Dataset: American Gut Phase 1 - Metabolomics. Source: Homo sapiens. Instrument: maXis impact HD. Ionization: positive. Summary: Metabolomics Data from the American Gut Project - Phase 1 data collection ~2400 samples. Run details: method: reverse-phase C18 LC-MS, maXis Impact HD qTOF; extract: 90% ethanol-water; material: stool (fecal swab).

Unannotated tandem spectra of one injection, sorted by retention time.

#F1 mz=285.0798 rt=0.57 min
97.027 <7>
115.038 <18>
118.024 <5>
133.048 <15>
136.012 <24>
152.056 <100>
153.040 <84>
154.044 <16>
240.129 <5>
269.112 <10>

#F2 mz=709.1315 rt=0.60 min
88.113 <20>
170.085 <12>
184.964 <10>
258.035 <11>
270.912 <10>
394.968 <9>
475.994 <10>
622.028 <100>
623.031 <17>
624.026 <9>

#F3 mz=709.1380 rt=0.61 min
88.113 <15>
153.044 <6>
242.918 <6>
381.078 <7>
455.996 <7>
472.056 <7>
472.469 <6>
622.029 <100>
623.019 <14>
623.042 <13>

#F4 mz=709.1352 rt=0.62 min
88.111 <15>
206.965 <4>
307.060 <4>
329.964 <6>
337.886 <3>
393.968 <5>
477.033 <3>
540.002 <6>
622.028 <100>
623.029 <11>

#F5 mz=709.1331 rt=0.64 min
88.111 <15>
182.965 <4>
245.929 <3>
414.959 <4>
475.993 <4>
540.002 <6>
558.013 <4>
621.955 <5>
622.027 <100>
623.029 <12>

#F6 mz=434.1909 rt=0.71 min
117.055 <16>
130.106 <9>
142.052 <8>
169.095 <12>
184.114 <8>
200.086 <12>
217.051 <9>
325.167 <9>
330.851 <10>
434.189 <100>

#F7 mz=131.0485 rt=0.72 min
86.096 <10>
86.955 <8>
103.053 <100>
131.047 <32>

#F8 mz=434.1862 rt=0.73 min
137.061 <9>
201.071 <12>
279.102 <8>
332.215 <8>
347.155 <12>
374.142 <9>
413.040 <12>
416.177 <16>
418.204 <8>
434.188 <100>

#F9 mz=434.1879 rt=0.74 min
86.102 <13>
148.088 <10>
158.078 <9>
169.095 <19>
182.138 <12>
198.160 <9>
215.082 <11>
228.138 <11>
232.130 <10>
434.190 <100>

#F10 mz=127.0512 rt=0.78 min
80.056 <4>
84.960 <20>
110.020 <15>
127.050 <100>

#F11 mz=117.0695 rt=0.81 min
115.054 <24>
117.069 <100>

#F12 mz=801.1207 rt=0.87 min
117.069 <15>
145.066 <4>
146.066 <5>
163.072 <6>
180.100 <100>
181.101 <10>
458.959 <3>
622.041 <7>
680.654 <3>

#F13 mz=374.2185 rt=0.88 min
117.071 <18>
127.042 <4>
145.066 <24>
162.091 <18>
163.076 <24>
173.098 <5>
180.102 <100>
181.104 <7>
192.110 <4>
313.083 <6>

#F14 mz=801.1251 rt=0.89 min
117.068 <11>
145.069 <3>
162.091 <10>
163.077 <15>
180.101 <100>
181.107 <6>
340.361 <3>
397.092 <3>
622.035 <7>

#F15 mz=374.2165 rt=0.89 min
115.053 <4>
117.069 <11>
145.066 <14>
162.090 <7>
163.074 <10>
180.102 <100>
181.102 <5>

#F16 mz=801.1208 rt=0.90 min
117.069 <19>
145.066 <15>
163.076 <8>
180.101 <100>
181.104 <6>
622.029 <8>
623.022 <8>
691.447 <4>

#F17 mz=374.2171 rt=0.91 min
117.070 <10>
118.072 <5>
145.065 <13>
162.090 <8>
163.076 <9>
180.101 <100>
181.102 <13>

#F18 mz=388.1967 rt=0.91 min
117.069 <15>
118.072 <8>
131.092 <5>
145.066 <17>
146.063 <4>
163.076 <16>
180.102 <100>
181.102 <8>
232.929 <6>
388.192 <4>

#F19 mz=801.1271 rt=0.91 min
117.069 <20>
118.072 <3>
145.064 <14>
162.092 <6>
163.075 <11>
164.083 <4>
180.101 <100>
181.110 <7>
182.107 <3>
622.036 <4>

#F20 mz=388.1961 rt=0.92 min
117.068 <17>
118.073 <7>
121.052 <5>
145.065 <51>
156.064 <5>
162.090 <17>
163.077 <7>
180.101 <100>
181.106 <8>
330.956 <5>

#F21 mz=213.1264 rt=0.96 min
89.057 <31>
118.085 <12>
125.988 <23>
133.085 <27>
137.072 <9>
140.071 <17>
189.000 <9>
195.123 <100>
196.060 <13>
196.125 <21>

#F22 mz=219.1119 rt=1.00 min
90.055 <15>
125.020 <9>
126.043 <15>
130.048 <11>
131.962 <9>
132.099 <9>
178.925 <20>
194.946 <25>
217.101 <100>
219.111 <43>

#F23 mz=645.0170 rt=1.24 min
155.113 <20>
240.934 <21>
357.035 <35>
359.087 <22>
421.805 <21>
424.105 <21>
477.964 <21>
503.052 <25>
518.907 <36>
645.017 <100>

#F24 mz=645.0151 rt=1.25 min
156.053 <45>
299.058 <26>
387.165 <31>
454.921 <40>
455.992 <30>
541.458 <30>
544.936 <30>
545.888 <34>
604.080 <26>
645.013 <100>

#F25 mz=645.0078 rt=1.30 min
83.021 <46>
329.097 <100>
358.801 <44>
380.155 <46>
446.062 <49>
465.057 <46>
482.214 <51>
499.097 <51>
532.865 <46>
537.999 <56>

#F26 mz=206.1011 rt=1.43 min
132.081 <10>
142.064 <6>
144.080 <24>
146.061 <36>
147.060 <8>
159.092 <8>
170.060 <14>
182.924 <4>
188.071 <100>
189.070 <16>

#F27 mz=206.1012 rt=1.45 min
118.063 <7>
132.081 <4>
142.066 <11>
143.074 <5>
144.079 <10>
146.059 <24>
159.090 <11>
170.061 <5>
188.071 <100>
189.073 <7>

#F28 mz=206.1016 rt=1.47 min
118.064 <9>
130.065 <4>
132.079 <8>
144.080 <8>
146.059 <28>
147.068 <6>
159.091 <12>
188.071 <100>
189.072 <9>
206.099 <4>

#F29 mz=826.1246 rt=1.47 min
146.063 <15>
147.062 <7>
188.067 <16>
189.058 <11>
205.098 <33>
206.098 <19>
245.933 <9>
539.995 <14>
622.031 <100>
623.024 <18>

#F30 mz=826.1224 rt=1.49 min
188.071 <47>
189.069 <10>
205.093 <16>
392.989 <9>
393.970 <11>
558.031 <12>
622.026 <100>
623.043 <13>
772.519 <10>
821.801 <11>

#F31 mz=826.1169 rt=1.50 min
188.072 <28>
189.968 <6>
202.112 <6>
205.096 <19>
540.007 <9>
622.028 <100>
623.036 <15>
628.995 <7>
669.012 <7>
736.471 <7>

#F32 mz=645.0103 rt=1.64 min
182.097 <85>
188.073 <77>
359.983 <82>
384.091 <74>
428.028 <91>
507.061 <79>
539.017 <77>
546.837 <100>
577.276 <88>
642.258 <88>

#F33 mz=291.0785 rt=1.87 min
96.049 <7>
101.063 <6>
133.023 <7>
143.118 <5>
152.082 <5>
203.051 <7>
231.087 <7>
247.088 <6>
289.091 <100>
291.081 <75>

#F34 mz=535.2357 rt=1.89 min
113.057 <5>
124.041 <4>
180.030 <4>
244.071 <4>
261.133 <15>
282.092 <5>
297.094 <100>
298.094 <12>
441.176 <5>
516.256 <5>

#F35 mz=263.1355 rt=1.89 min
261.131 <100>
263.136 <31>

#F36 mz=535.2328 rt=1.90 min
203.123 <7>
215.047 <7>
229.108 <13>
233.989 <7>
251.088 <7>
277.127 <8>
297.091 <100>
298.095 <12>
446.137 <7>
458.065 <7>

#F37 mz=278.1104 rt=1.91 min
113.043 <11>
140.000 <12>
144.007 <13>
152.948 <14>
169.053 <16>
256.094 <14>
259.124 <15>
266.112 <14>
275.052 <11>
276.111 <100>

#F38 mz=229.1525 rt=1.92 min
86.096 <39>
87.094 <7>
116.072 <100>
117.075 <7>
124.075 <10>
184.007 <7>
184.093 <6>
201.067 <7>
209.236 <10>
229.155 <76>

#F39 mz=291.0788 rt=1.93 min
86.099 <6>
158.064 <9>
177.039 <7>
189.044 <6>
191.072 <7>
223.108 <7>
251.058 <6>
273.132 <7>
289.088 <100>
291.079 <28>

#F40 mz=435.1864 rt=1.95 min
153.029 <10>
185.161 <13>
196.030 <9>
204.034 <9>
214.116 <12>
232.093 <9>
360.999 <9>
364.057 <11>
397.142 <9>
435.186 <100>

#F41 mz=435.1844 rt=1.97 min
173.127 <12>
226.031 <15>
229.113 <9>
244.128 <9>
259.082 <9>
287.112 <22>
361.151 <42>
363.154 <12>
401.161 <10>
435.189 <100>

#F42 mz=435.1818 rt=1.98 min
113.073 <12>
165.026 <9>
221.119 <9>
243.097 <13>
255.235 <10>
283.167 <9>
322.178 <10>
361.139 <15>
399.071 <11>
435.180 <100>

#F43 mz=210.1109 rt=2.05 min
125.985 <7>
131.078 <9>
133.081 <10>
163.084 <6>
168.098 <6>
182.081 <9>
191.935 <6>
193.057 <10>
193.098 <6>
210.114 <100>

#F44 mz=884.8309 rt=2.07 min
138.054 <62>
168.065 <44>
169.068 <20>
186.076 <34>
276.106 <100>
277.112 <26>
404.145 <16>
439.156 <20>
584.217 <23>
611.207 <13>

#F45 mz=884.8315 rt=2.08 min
126.052 <6>
138.054 <47>
144.064 <10>
168.064 <32>
186.077 <21>
276.106 <100>
277.113 <12>
422.163 <8>
584.229 <10>
859.314 <9>

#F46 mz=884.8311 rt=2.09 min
126.053 <13>
138.056 <74>
144.067 <10>
168.065 <49>
169.070 <7>
186.076 <48>
276.107 <100>
422.164 <12>
584.213 <17>
859.319 <17>

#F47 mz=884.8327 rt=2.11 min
126.057 <15>
138.055 <92>
168.066 <56>
169.069 <12>
186.076 <50>
276.109 <100>
422.167 <27>
438.154 <15>
584.212 <15>
859.308 <16>

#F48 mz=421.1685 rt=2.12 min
159.078 <8>
205.116 <11>
229.154 <9>
320.173 <8>
340.140 <9>
347.123 <14>
349.853 <10>
383.184 <9>
419.240 <8>
421.168 <100>

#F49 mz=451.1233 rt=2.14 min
123.045 <7>
229.067 <10>
278.110 <9>
303.100 <7>
329.871 <8>
331.170 <9>
339.164 <8>
371.168 <14>
396.213 <11>
451.123 <100>

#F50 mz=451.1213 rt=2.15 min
142.053 <7>
156.077 <7>
209.092 <5>
313.173 <6>
376.132 <6>
433.154 <6>
434.660 <7>
449.146 <6>
449.191 <10>
451.122 <100>

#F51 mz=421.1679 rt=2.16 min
81.036 <12>
87.044 <14>
242.104 <9>
244.165 <9>
255.033 <9>
310.040 <10>
378.143 <9>
400.375 <9>
419.198 <13>
421.169 <100>

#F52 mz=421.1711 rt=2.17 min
156.102 <11>
181.785 <13>
185.022 <13>
188.996 <11>
195.068 <15>
304.121 <15>
320.652 <11>
419.170 <12>
419.197 <11>
421.170 <100>

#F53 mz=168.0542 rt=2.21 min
84.960 <3>
104.033 <4>
117.033 <4>
126.046 <9>
139.052 <16>
141.824 <2>
145.013 <3>
146.041 <3>
148.055 <5>
168.054 <100>

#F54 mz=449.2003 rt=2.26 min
128.072 <9>
173.100 <7>
196.008 <7>
203.101 <11>
245.123 <8>
299.157 <8>
308.096 <9>
345.144 <7>
430.193 <9>
449.197 <100>

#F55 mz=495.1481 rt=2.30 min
119.087 <3>
142.940 <5>
206.106 <4>
225.081 <4>
334.929 <3>
372.037 <3>
375.206 <6>
493.183 <6>
493.227 <10>
495.149 <100>

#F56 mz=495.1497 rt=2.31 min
147.077 <3>
239.083 <5>
243.121 <4>
331.124 <4>
353.131 <4>
375.192 <11>
406.069 <3>
415.191 <5>
493.230 <12>
495.148 <100>

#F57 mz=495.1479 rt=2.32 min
120.079 <3>
138.086 <2>
142.938 <2>
199.141 <2>
226.038 <2>
375.195 <9>
376.212 <6>
493.187 <5>
493.222 <15>
495.146 <100>

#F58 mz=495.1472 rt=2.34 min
161.061 <8>
164.096 <8>
183.077 <100>
184.069 <9>
212.104 <9>
217.115 <11>
233.071 <10>
329.155 <10>
365.148 <8>
493.228 <35>

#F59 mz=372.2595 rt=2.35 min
89.057 <12>
177.110 <10>
183.077 <11>
195.127 <6>
215.139 <14>
239.150 <5>
327.200 <100>
328.206 <9>
351.167 <11>
372.259 <47>

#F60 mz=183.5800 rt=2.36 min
117.037 <5>
126.043 <12>
139.051 <37>
145.019 <23>
148.057 <11>
159.032 <4>
161.065 <100>
163.028 <16>
174.077 <6>
181.042 <8>

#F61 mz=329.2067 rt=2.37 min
89.059 <88>
90.063 <6>
133.086 <100>
134.089 <9>
177.112 <40>
178.115 <4>
221.138 <8>
239.149 <7>
283.174 <7>
327.201 <90>

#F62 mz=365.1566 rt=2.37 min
305.157 <12>
363.162 <100>
365.159 <15>

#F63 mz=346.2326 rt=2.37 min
89.059 <46>
133.086 <44>
134.089 <5>
177.112 <17>
221.137 <4>
239.148 <3>
327.201 <100>
328.204 <28>
329.208 <6>
344.230 <5>

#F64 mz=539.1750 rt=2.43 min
217.199 <3>
229.129 <4>
239.089 <6>
283.116 <3>
419.224 <19>
439.266 <3>
492.217 <3>
537.188 <6>
537.215 <9>
539.175 <100>

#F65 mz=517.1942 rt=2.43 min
193.060 <9>
210.084 <9>
215.135 <10>
237.104 <9>
282.095 <8>
437.234 <100>
438.241 <19>
475.037 <8>
515.135 <10>
515.264 <7>

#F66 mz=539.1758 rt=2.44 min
286.186 <3>
400.816 <3>
419.223 <12>
439.253 <3>
459.221 <2>
467.122 <2>
522.283 <3>
537.246 <3>
537.318 <3>
539.176 <100>

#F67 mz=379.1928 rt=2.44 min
137.046 <5>
204.108 <5>
221.067 <6>
223.113 <5>
261.132 <12>
274.958 <6>
319.139 <30>
320.136 <5>
377.141 <100>
379.193 <69>

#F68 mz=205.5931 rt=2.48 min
119.002 <8>
126.045 <20>
139.053 <35>
145.016 <66>
161.064 <86>
163.028 <27>
181.040 <8>
183.079 <100>
189.042 <52>
190.044 <8>

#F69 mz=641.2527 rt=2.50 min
89.059 <17>
133.085 <24>
156.012 <14>
177.111 <9>
271.032 <14>
371.227 <100>
372.231 <14>

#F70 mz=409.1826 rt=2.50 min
349.184 <14>
407.188 <100>
409.184 <21>

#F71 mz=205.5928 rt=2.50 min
100.990 <7>
126.043 <10>
139.052 <33>
145.018 <25>
148.057 <12>
161.065 <63>
163.027 <24>
174.074 <8>
183.078 <100>
189.044 <28>

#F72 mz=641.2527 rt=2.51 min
89.059 <17>
133.086 <23>
156.012 <12>
177.113 <10>
271.031 <15>
371.227 <100>
372.232 <18>

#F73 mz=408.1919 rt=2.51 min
349.183 <52>
350.186 <9>
408.193 <100>

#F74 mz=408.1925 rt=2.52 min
349.183 <60>
350.187 <12>
408.192 <100>

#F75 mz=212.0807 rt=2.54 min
127.051 <6>
139.052 <15>
140.950 <4>
145.084 <4>
148.061 <7>
161.066 <31>
182.054 <4>
183.078 <24>
207.052 <4>
212.080 <100>

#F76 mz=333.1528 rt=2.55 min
84.081 <3>
150.982 <4>
153.043 <4>
172.111 <5>
201.121 <4>
267.121 <4>
274.114 <5>
307.114 <3>
331.137 <4>
333.153 <100>

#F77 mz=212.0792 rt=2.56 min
123.074 <7>
126.044 <14>
135.050 <8>
139.052 <10>
151.130 <8>
161.062 <17>
169.021 <7>
183.078 <21>
190.065 <13>
212.082 <100>

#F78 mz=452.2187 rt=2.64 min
393.210 <61>
394.214 <12>
452.219 <100>

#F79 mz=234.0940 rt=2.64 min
139.054 <10>
146.042 <8>
147.038 <8>
161.065 <22>
169.002 <8>
183.078 <15>
196.084 <6>
205.093 <20>
212.080 <6>
234.095 <100>

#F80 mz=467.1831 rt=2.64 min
145.014 <3>
227.101 <3>
233.066 <5>
244.088 <5>
251.078 <4>
349.183 <10>
407.191 <21>
408.194 <7>
465.193 <86>
467.184 <100>

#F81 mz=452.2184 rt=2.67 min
393.208 <56>
394.216 <9>
452.219 <100>

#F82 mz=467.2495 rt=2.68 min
349.180 <10>
407.190 <17>
408.193 <4>
465.194 <100>
467.248 <24>

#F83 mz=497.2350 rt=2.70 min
81.035 <1>
238.043 <1>
249.120 <2>
262.166 <1>
377.148 <1>
494.242 <2>
495.133 <1>
495.208 <1>
495.249 <1>
497.235 <100>

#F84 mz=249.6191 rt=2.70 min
145.017 <29>
161.066 <48>
163.028 <17>
174.072 <12>
183.078 <31>
189.043 <28>
205.091 <35>
207.053 <41>
227.104 <100>
233.069 <59>

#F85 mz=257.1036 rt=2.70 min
138.033 <31>
147.038 <51>
160.047 <71>
160.991 <17>
182.056 <20>
204.076 <28>
205.014 <30>
235.090 <29>
249.041 <46>
257.105 <100>

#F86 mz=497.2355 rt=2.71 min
229.160 <1>
260.151 <1>
345.116 <1>
437.238 <1>
462.954 <1>
463.237 <1>
477.202 <1>
485.668 <1>
495.236 <17>
497.235 <100>

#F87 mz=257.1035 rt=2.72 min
138.033 <24>
147.038 <51>
160.044 <30>
178.999 <11>
182.054 <18>
205.016 <28>
226.085 <14>
235.090 <14>
249.043 <18>
257.104 <100>

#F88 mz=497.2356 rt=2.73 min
437.235 <12>
495.241 <100>
497.238 <25>

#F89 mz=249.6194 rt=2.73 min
145.017 <40>
161.065 <28>
163.027 <33>
183.078 <44>
189.045 <59>
196.085 <21>
205.092 <38>
207.054 <35>
227.105 <100>
233.067 <65>

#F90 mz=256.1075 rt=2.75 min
139.053 <13>
145.017 <14>
146.039 <15>
147.038 <10>
168.055 <17>
183.077 <28>
196.088 <16>
205.089 <23>
227.103 <21>
256.109 <100>

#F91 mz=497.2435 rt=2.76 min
437.236 <12>
495.241 <100>
497.242 <8>

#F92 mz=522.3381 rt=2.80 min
89.059 <47>
133.086 <46>
177.112 <23>
221.138 <7>
271.131 <4>
503.306 <100>
504.309 <22>
505.310 <5>
520.333 <85>
522.337 <4>

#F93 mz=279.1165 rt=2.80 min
89.058 <23>
120.080 <33>
138.033 <59>
147.038 <53>
160.049 <33>
179.000 <29>
182.059 <48>
204.073 <69>
205.014 <46>
279.115 <100>

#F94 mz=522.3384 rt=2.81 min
89.059 <54>
133.086 <51>
177.112 <22>
221.137 <7>
271.130 <8>
503.306 <100>
504.310 <23>
505.312 <4>
520.333 <90>
522.338 <4>

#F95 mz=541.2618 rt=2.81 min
481.260 <5>
482.268 <2>
539.268 <56>
541.261 <100>

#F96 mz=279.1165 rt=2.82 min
120.083 <19>
138.034 <54>
147.037 <59>
160.046 <50>
182.058 <28>
204.072 <49>
205.014 <39>
226.085 <17>
249.042 <23>
279.115 <100>

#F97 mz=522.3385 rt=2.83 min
89.059 <48>
133.085 <51>
177.112 <22>
221.138 <8>
265.164 <5>
503.306 <100>
504.309 <21>
505.311 <5>
520.332 <89>
522.337 <6>

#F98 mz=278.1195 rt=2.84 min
138.034 <28>
146.042 <36>
160.047 <29>
161.065 <41>
168.056 <46>
183.076 <15>
204.081 <15>
205.090 <19>
249.040 <19>
278.118 <100>

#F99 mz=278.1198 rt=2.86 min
146.042 <10>
155.049 <14>
171.133 <11>
174.073 <10>
177.038 <11>
196.080 <9>
205.012 <9>
207.031 <10>
227.103 <11>
278.121 <100>

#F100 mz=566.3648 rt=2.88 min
89.059 <27>
133.086 <29>
177.112 <14>
221.138 <5>
265.165 <3>
547.332 <67>
548.336 <16>
549.339 <4>
564.359 <100>
566.365 <6>

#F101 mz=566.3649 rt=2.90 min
89.060 <37>
133.086 <39>
177.112 <16>
221.138 <5>
265.165 <3>
547.333 <66>
548.336 <16>
549.337 <4>
564.360 <100>
566.365 <6>

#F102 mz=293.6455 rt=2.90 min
145.018 <27>
161.065 <30>
163.028 <22>
189.044 <47>
207.053 <30>
233.071 <47>
249.116 <26>
251.081 <23>
271.131 <100>
277.096 <50>

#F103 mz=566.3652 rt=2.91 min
89.059 <38>
133.086 <37>
177.112 <15>
221.139 <4>
265.166 <3>
547.333 <65>
548.336 <16>
549.338 <4>
564.359 <100>
566.365 <6>

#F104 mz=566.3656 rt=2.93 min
87.043 <3>
89.060 <40>
133.086 <43>
177.112 <16>
221.138 <4>
547.332 <69>
548.337 <16>
549.336 <5>
564.359 <100>
566.365 <6>

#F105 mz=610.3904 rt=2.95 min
89.059 <20>
133.086 <24>
177.112 <10>
591.359 <43>
592.362 <14>
608.385 <100>
610.392 <7>

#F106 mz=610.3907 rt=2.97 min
89.060 <27>
133.086 <30>
177.112 <12>
221.138 <4>
591.359 <46>
592.362 <13>
608.386 <100>
610.390 <6>

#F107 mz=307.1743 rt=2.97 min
89.059 <100>
122.064 <15>
133.085 <33>
144.077 <69>
155.100 <9>
166.090 <62>
177.111 <21>
188.105 <31>
289.149 <10>
307.170 <38>

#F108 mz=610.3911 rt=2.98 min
87.044 <3>
89.059 <33>
133.086 <35>
177.112 <13>
591.358 <46>
592.361 <12>
593.364 <3>
608.385 <100>
610.391 <5>

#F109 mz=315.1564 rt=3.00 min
89.061 <3>
145.018 <3>
161.065 <3>
189.044 <5>
207.053 <7>
233.069 <6>
251.081 <5>
277.098 <6>
293.142 <10>
315.157 <100>

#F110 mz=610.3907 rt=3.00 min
89.060 <27>
133.086 <29>
177.112 <11>
221.139 <3>
591.358 <43>
592.363 <11>
608.385 <100>
610.392 <7>

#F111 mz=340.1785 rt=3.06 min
89.059 <2>
133.087 <2>
144.078 <2>
166.089 <1>
178.119 <1>
272.131 <1>
337.670 <1>
338.173 <3>
338.678 <1>
340.179 <100>

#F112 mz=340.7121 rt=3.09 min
80.054 <12>
89.059 <99>
90.062 <6>
102.068 <19>
124.081 <20>
131.072 <6>
133.085 <100>
146.095 <11>
155.099 <32>
177.111 <38>

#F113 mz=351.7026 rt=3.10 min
89.059 <100>
122.065 <5>
133.086 <61>
134.089 <7>
144.077 <56>
166.090 <56>
177.112 <31>
188.104 <39>
210.117 <16>
221.138 <14>

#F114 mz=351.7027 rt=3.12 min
89.059 <100>
90.064 <6>
133.086 <47>
134.091 <6>
144.077 <55>
166.090 <48>
177.112 <27>
188.104 <28>
210.116 <11>
232.126 <6>

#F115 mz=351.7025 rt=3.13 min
89.059 <100>
131.070 <7>
133.086 <68>
134.089 <9>
144.077 <75>
166.091 <56>
177.113 <43>
188.104 <47>
210.114 <8>
221.138 <12>

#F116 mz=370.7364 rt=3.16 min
89.059 <100>
124.082 <11>
133.085 <76>
144.077 <10>
155.099 <24>
166.089 <14>
177.112 <48>
199.126 <13>
221.138 <18>
362.224 <14>

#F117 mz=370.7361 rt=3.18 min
89.059 <99>
124.081 <17>
133.085 <100>
144.077 <10>
146.094 <10>
155.099 <20>
177.111 <77>
199.123 <18>
221.137 <19>
362.227 <10>

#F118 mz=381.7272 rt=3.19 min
89.060 <100>
133.085 <58>
144.077 <21>
166.089 <38>
177.112 <23>
188.103 <28>
210.118 <27>
221.138 <13>
232.128 <15>
373.216 <44>
